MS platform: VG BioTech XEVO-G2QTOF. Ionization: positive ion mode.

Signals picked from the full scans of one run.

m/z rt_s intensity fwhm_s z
1014.377 157 1.7e2 1 -
199.986 157 1.5e2 2 -
99.080 157 1.4e2 1 -
129.018 157 1.7e2 2 -
169.976 157 3.0e2 4 -
137.057 157 1.3e2 2 -
322.148 157 1.3e2 3 -
182.985 157 2.6e2 1 -
182.961 157 1.7e2 1 -
153.127 157 1.4e2 3 -
148.059 157 1.6e2 8 -
484.206 158 3.7e2 1 -
186.956 158 2.6e2 10 -
181.050 158 2.6e2 2 -
501.132 158 2.0e2 2 -
112.018 158 1.9e2 1 -
184.987 158 1.1e2 3 -
202.960 158 1.9e2 1 -
166.087 158 1.4e2 1 -
345.130 158 1.1e2 2 -
251.146 158 2.9e2 1 -
258.135 158 2.0e2 2 -
115.075 158 1.6e2 3 -
151.076 158 1.2e2 2 -
154.991 158 1.2e2 1 -
345.139 158 2.0e2 3 -
206.046 158 2.2e2 4 -
298.091 159 3.3e2 5 -
142.084 159 1.4e2 4 -
724.197 159 2.7e2 7 -
723.167 159 2.0e2 8 -
748.163 159 1.8e2 5 -
500.128 159 1.4e2 8 -
706.170 161 3.7e2 5 -
747.137 161 2.0e2 4 -
736.132 161 1.6e2 5 -
202.951 161 1.6e2 9 -
356.118 161 1.4e2 12 -
659.149 162 1.7e2 5 -
171.993 163 1.7e2 5 -
727.196 163 1.7e2 6 -
725.211 164 1.5e2 7 -
448.180 164 3.0e2 5 -
198.149 164 1.3e2 4 -
199.987 164 1.3e2 3 -
320.173 164 1.2e2 4 -
727.208 165 4.2e2 7 1
251.139 165 2.8e2 5 -
447.158 165 1.2e2 4 -
761.120 165 1.1e2 5 -
763.117 165 2.8e2 3 -
619.248 165 2.6e2 3 -
403.070 165 2.5e2 4 -
762.094 165 1.5e2 12 -
166.087 166 1.9e2 2 -
809.104 166 1.9e2 3 -
175.060 166 1.9e2 3 -
447.113 166 1.8e2 4 -
748.136 166 1.7e2 6 -
386.607 166 1.1e2 7 -
806.108 166 1.6e2 5 -
387.100 166 1.4e2 4 -
394.592 166 1.4e2 4 -
157.047 166 1.3e2 6 -
153.091 166 1.1e2 6 -
658.160 167 1.8e2 9 -
146.059 167 1.8e2 4 -
181.048 168 2.6e2 4 -
518.153 168 1.8e2 8 -
171.989 168 1.7e2 5 -
381.054 168 1.7e2 5 -
151.074 168 1.1e2 9 -
749.163 168 1.1e2 9 -
111.019 170 2.2e2 8 -
141.959 170 1.9e2 9 -
914.273 170 1.4e2 5 -
344.112 170 4.0e2 7 -
179.030 170 3.7e2 6 -
341.092 170 2.9e2 3 -
181.086 170 2.6e2 5 -
182.983 170 2.4e2 7 -
327.116 170 1.7e2 7 -
193.070 170 1.1e2 5 -
345.133 171 2.8e2 5 -
1089.243 171 2.5e2 8 -
341.078 171 2.4e2 6 -
535.142 171 1.6e2 8 -
89.508 171 1.5e2 12 -
734.649 171 2.9e2 4 -
745.159 171 1.7e2 7 -
345.121 171 1.2e2 9 -
499.130 172 3.2e2 14 -
341.064 172 3.0e2 3 -
1089.760 172 3.0e2 5 -
736.178 172 2.7e2 7 -
487.142 172 2.6e2 4 -
1415.384 172 2.5e2 5 -
488.118 172 2.2e2 3 -
394.583 172 1.5e2 7 -
803.160 172 1.4e2 8 -
722.184 172 1.2e2 5 -
735.648 173 2.8e2 8 -
163.074 173 2.0e2 3 -
142.083 173 1.9e2 7 -
469.107 173 1.6e2 7 -
659.171 173 1.6e2 11 -
279.169 173 1.4e2 6 -
1415.317 173 1.2e2 5 -
177.054 173 3.1e2 7 -
224.127 173 2.9e2 4 -
724.195 173 2.7e2 6 -
1417.443 173 2.6e2 3 -
723.186 173 2.5e2 9 -
177.048 173 2.1e2 3 -
693.167 173 1.9e2 8 -
735.171 173 1.9e2 3 -
1090.234 173 1.8e2 4 2
535.151 173 1.8e2 8 -
694.182 173 1.3e2 3 -
402.072 173 1.2e2 3 -
382.059 174 3.0e2 7 -
531.119 174 2.5e2 8 -
723.198 174 2.1e2 4 -
659.161 174 1.6e2 5 -
448.132 174 1.1e2 5 -
748.150 175 2.2e2 6 -
169.083 175 1.6e2 5 -
202.949 175 2.1e2 6 -
111.018 177 2.8e2 4 -
128.949 177 2.2e2 9 -
356.226 177 1.6e2 5 -
281.101 177 1.5e2 5 -
349.125 177 1.4e2 5 -
309.099 178 3.5e2 2 -
165.091 178 2.2e2 4 -
139.038 178 1.9e2 5 -
370.107 178 1.8e2 2 -
354.098 178 4.0e2 6 -
273.071 178 2.3e2 5 -
370.086 178 2.0e2 2 -
711.212 178 2.0e2 3 -
169.087 178 1.9e2 2 -
360.116 178 1.8e2 2 -
182.988 178 1.5e2 10 -
327.108 179 3.9e2 5 -
319.079 179 3.3e2 3 -
209.042 179 2.8e2 3 -
387.164 179 2.7e2 4 -
127.071 179 1.6e2 7 -
153.053 179 1.4e2 4 -
394.595 179 1.2e2 3 -
130.966 179 3.5e2 6 -
111.043 179 2.0e2 5 -
128.952 179 1.8e2 6 -
449.033 180 2.0e2 3 -
186.960 180 1.6e2 5 -
180.101 180 1.4e2 2 -
595.177 180 2.7e2 4 -
111.021 180 2.0e2 3 -
182.984 180 1.7e2 5 -
141.953 180 1.5e2 2 -
447.124 180 1.4e2 3 -
613.188 181 3.4e2 2 -
341.136 181 2.1e2 3 1
613.158 181 1.9e2 3 -
148.061 181 1.4e2 4 -
535.133 181 1.3e2 2 -
517.139 181 3.6e2 2 -
353.093 181 3.4e2 2 -
747.156 181 2.4e2 2 1
387.199 181 2.2e2 2 -
365.142 181 2.2e2 3 -
706.165 181 1.3e2 3 -
266.160 181 1.3e2 4 -
164.047 181 1.2e2 3 -
261.124 181 3.1e2 2 -
169.083 181 2.0e2 2 -
577.164 181 2.0e2 2 -
648.206 181 1.5e2 3 -
509.220 181 1.4e2 5 -
317.098 181 1.2e2 3 -
110.019 182 3.4e2 23 -
169.977 182 2.4e2 2 -
347.121 182 2.4e2 2 -
705.164 182 1.6e2 3 -
225.153 182 1.3e2 2 -
279.137 182 1.3e2 2 -
141.957 182 2.1e2 18 -
443.221 182 1.7e2 5 -
113.963 182 1.1e2 20 -
726.237 182 2.1e2 4 -
318.156 182 1.9e2 3 -
147.043 182 1.7e2 4 -
531.108 182 1.6e2 7 -
153.128 182 1.4e2 3 -
144.082 183 1.4e2 2 -
551.115 184 3.2e2 6 -
913.707 186 3.9e2 5 -
1117.216 186 3.1e2 6 -
191.141 186 2.5e2 4 -
499.129 186 2.5e2 6 -
135.043 186 1.9e2 8 -
763.112 187 2.9e2 8 -
601.090 187 2.1e2 8 -
515.131 187 1.7e2 10 -
523.725 187 1.7e2 6 -
558.609 188 3.8e2 6 -
461.228 188 2.4e2 4 -
148.057 188 1.3e2 15 -
693.203 188 3.1e2 15 -
710.215 188 2.4e2 9 -
374.074 188 2.3e2 5 -
288.019 188 2.2e2 6 -
270.009 188 2.2e2 9 -
707.164 188 1.7e2 4 -
193.073 188 1.5e2 7 -
708.207 188 1.3e2 9 -
578.260 189 4.0e2 4 -
217.542 189 1.7e2 10 -
518.128 189 1.3e2 6 -
710.193 190 3.4e2 7 -
402.186 190 3.3e2 3 -
326.214 190 2.9e2 3 -
597.178 190 2.3e2 3 -
207.141 190 1.1e2 4 -
133.065 190 3.8e2 3 -
693.188 190 2.3e2 12 -
354.100 190 1.9e2 9 -
182.985 190 1.9e2 5 -
303.102 190 1.5e2 4 -
693.223 190 1.1e2 11 -
726.217 191 1.6e2 8 1
707.177 192 3.0e2 4 -
209.155 192 1.8e2 4 -
510.269 192 1.2e2 4 -
343.085 192 3.6e2 4 -
594.259 192 2.4e2 5 -
641.176 192 3.8e2 5 -
443.219 192 2.1e2 3 -
495.716 192 1.4e2 5 -
440.144 194 2.5e2 3 -
127.073 194 1.2e2 8 -
186.956 194 2.5e2 7 -
169.087 194 2.1e2 2 -
484.211 194 2.0e2 2 -
330.817 194 1.4e2 5 -
189.129 195 2.3e2 2 -
169.979 195 1.7e2 7 -
154.988 195 1.6e2 4 -
287.107 195 1.3e2 2 -
481.165 195 1.2e2 3 -
142.122 195 1.2e2 7 -
442.128 196 2.5e2 4 -
380.231 196 1.8e2 4 -
295.105 196 2.6e2 3 -
373.126 196 1.8e2 2 -
147.929 196 1.1e2 6 -
210.153 197 1.9e2 3 -
155.105 197 1.3e2 3 -
443.118 197 2.7e2 4 -
359.144 197 1.8e2 4 -
145.048 197 1.5e2 3 -
322.149 197 1.4e2 8 -
147.117 198 1.5e2 5 -
535.138 198 1.3e2 3 -
473.239 198 1.2e2 3 -
405.177 198 1.1e2 2 -
182.079 198 4.0e2 3 -
133.065 198 2.0e2 3 -
175.086 198 1.9e2 3 -
206.079 198 1.9e2 3 -
356.094 198 1.4e2 4 -
325.134 199 2.2e2 1 -
356.109 199 3.6e2 2 -
202.949 199 1.9e2 3 -
145.064 199 1.1e2 2 -
596.161 200 2.9e2 2 -
327.118 200 1.2e2 3 -
694.213 200 1.2e2 3 -
137.095 200 1.1e2 8 -
291.173 200 3.7e2 4 -
225.076 200 3.6e2 4 -
127.075 200 2.5e2 6 -
128.950 200 2.1e2 7 -
161.059 200 2.1e2 4 -
141.953 200 1.4e2 8 -
193.082 200 2.8e2 2 -
225.069 200 2.7e2 4 -
130.962 200 2.0e2 7 -
163.074 200 1.7e2 5 -
402.164 200 1.7e2 6 -
112.019 200 1.7e2 4 -
578.250 201 3.7e2 5 1
175.153 201 2.6e2 4 -
111.018 201 2.4e2 4 -
469.157 201 2.4e2 5 -
746.166 201 1.9e2 6 -
521.193 201 1.8e2 6 -
517.144 201 1.1e2 8 -
141.962 201 1.1e2 10 -
395.058 203 3.9e2 6 -
157.045 203 2.8e2 8 -
515.120 203 2.5e2 4 -
173.130 203 2.4e2 7 -
139.037 203 3.5e2 4 -
578.263 203 3.1e2 6 -
470.655 203 3.1e2 5 2
207.134 203 2.1e2 5 -
194.078 203 1.2e2 7 -
372.136 204 3.3e2 4 -
736.153 204 3.2e2 3 -
129.053 204 3.2e2 4 1
357.106 204 3.1e2 4 -
110.019 204 2.7e2 8 -
377.084 204 2.6e2 4 -
288.018 204 2.4e2 5 -
731.168 204 1.9e2 4 -
543.636 204 1.5e2 3 -
371.100 204 1.3e2 6 -
655.201 204 1.1e2 8 -
175.060 205 3.9e2 5 -
209.146 205 3.9e2 11 -
145.030 205 3.0e2 7 -
111.043 205 2.7e2 3 -
238.058 205 2.2e2 5 -
371.124 205 1.9e2 6 -
710.209 205 1.6e2 11 -
267.115 206 1.3e2 5 -
175.073 206 4.2e2 6 -
478.149 206 3.8e2 8 -
709.213 206 1.9e2 6 -
151.033 206 1.5e2 9 -
708.180 206 1.5e2 5 -
709.189 207 2.9e2 8 -
323.127 207 2.0e2 5 -
182.984 207 1.7e2 12 -
123.079 208 3.2e2 4 -
119.084 208 3.2e2 5 -
227.164 208 2.9e2 6 -
343.078 208 1.9e2 6 -
123.085 208 1.6e2 5 -
432.250 208 1.3e2 6 -
85.029 208 1.2e2 3 -
209.162 209 2.9e2 5 -
165.090 209 1.4e2 5 -
137.095 209 1.3e2 12 -
571.176 211 1.9e2 7 -
133.098 211 1.9e2 7 -
137.061 211 1.2e2 9 -
311.124 212 1.8e2 2 -
484.195 212 1.7e2 4 -
459.710 212 1.2e2 5 -
371.148 212 3.9e2 2 -
451.121 212 2.3e2 3 -
406.189 213 1.8e2 3 -
227.124 213 1.4e2 5 -
175.151 214 3.5e2 3 -
173.130 214 2.6e2 3 -
191.141 214 2.2e2 6 -
202.954 214 1.4e2 2 -
164.039 214 4.0e2 7 -
173.134 214 3.4e2 8 -
375.139 214 1.6e2 2 -
216.125 214 1.8e2 3 -
571.182 214 1.6e2 12 -
239.126 214 1.2e2 5 -
322.146 215 1.7e2 7 -
335.077 215 1.2e2 3 -
345.130 215 2.3e2 4 -
181.049 215 1.9e2 3 -
368.170 215 2.8e2 5 -
169.976 215 2.7e2 3 -
225.149 215 2.4e2 3 -
186.957 215 2.3e2 4 -
197.115 215 2.0e2 2 -
191.146 215 1.6e2 2 -
145.049 215 1.3e2 2 -
207.066 215 1.1e2 4 -
421.141 216 2.5e2 4 -
167.108 216 2.3e2 2 -
169.085 216 1.6e2 6 -
197.121 216 1.6e2 4 -
171.992 216 1.5e2 2 -
209.114 216 1.3e2 6 -
480.164 216 1.2e2 5 -
571.195 216 2.6e2 4 -
782.242 216 1.5e2 2 -
147.930 216 1.3e2 10 -
665.248 217 3.7e2 4 -
205.086 217 2.6e2 3 -
128.951 217 1.9e2 14 -
182.982 217 1.6e2 1 -
141.957 217 1.5e2 13 -
165.125 217 1.3e2 4 -
111.019 217 3.2e2 7 -
409.125 217 3.0e2 4 -
225.146 217 1.8e2 5 -
112.016 219 1.8e2 6 -
853.282 219 1.1e2 5 -
183.096 219 1.1e2 4 -
